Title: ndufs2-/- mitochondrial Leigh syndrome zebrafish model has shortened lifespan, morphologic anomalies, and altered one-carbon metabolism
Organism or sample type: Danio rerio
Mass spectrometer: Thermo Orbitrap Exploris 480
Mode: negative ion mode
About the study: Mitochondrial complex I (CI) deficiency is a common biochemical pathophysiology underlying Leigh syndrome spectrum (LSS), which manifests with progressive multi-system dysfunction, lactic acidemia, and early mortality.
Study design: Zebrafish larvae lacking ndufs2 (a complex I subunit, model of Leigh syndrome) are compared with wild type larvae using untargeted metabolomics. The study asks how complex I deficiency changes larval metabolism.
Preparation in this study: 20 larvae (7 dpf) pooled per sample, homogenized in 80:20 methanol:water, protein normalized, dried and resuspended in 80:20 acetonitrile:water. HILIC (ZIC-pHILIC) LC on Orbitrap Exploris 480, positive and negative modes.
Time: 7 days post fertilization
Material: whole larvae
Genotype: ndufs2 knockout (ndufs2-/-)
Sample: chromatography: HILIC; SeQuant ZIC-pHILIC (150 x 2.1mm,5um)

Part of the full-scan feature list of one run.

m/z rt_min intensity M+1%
316.067 5.28 1.6e5 -
297.060 5.31 1.3e6 -
217.120 5.31 8.4e5 9
424.076 5.31 2.0e5 -
192.042 5.31 1.7e5 -
190.038 5.33 4.3e5 -
272.041 5.33 2.5e5 -
524.659 5.33 1.8e5 -
116.973 5.33 1.5e5 -
484.097 5.33 1.5e5 -
124.002 5.35 6.3e5 -
131.072 5.35 2.6e5 -
458.092 5.35 1.8e5 -
256.046 5.35 1.6e5 -
127.002 5.38 2.6e5 -
163.062 5.38 1.5e5 -
201.026 5.40 1.6e6 -
190.038 5.40 6.9e5 -
352.091 5.40 5.9e5 15
283.131 5.40 5.5e5 14
537.667 5.40 5.1e5 59
147.067 5.40 4.6e5 -
187.062 5.40 2.3e5 -
210.014 5.40 1.7e5 -
481.147 5.40 1.5e5 -
189.005 5.40 1.5e5 -
96.970 5.40 1.5e5 -
133.051 5.43 2.2e6 6
156.991 5.43 2.0e6 -
222.078 5.43 1.1e6 7
148.063 5.43 5.1e5 -
285.272 5.43 2.6e5 -
164.069 5.43 2.4e5 -
258.147 5.43 2.4e5 -
514.674 5.43 1.9e5 -
204.065 5.43 1.6e5 -
353.163 5.43 1.6e5 37
246.075 5.45 1.3e6 10
99.009 5.45 6.8e5 -
262.049 5.45 4.3e5 -
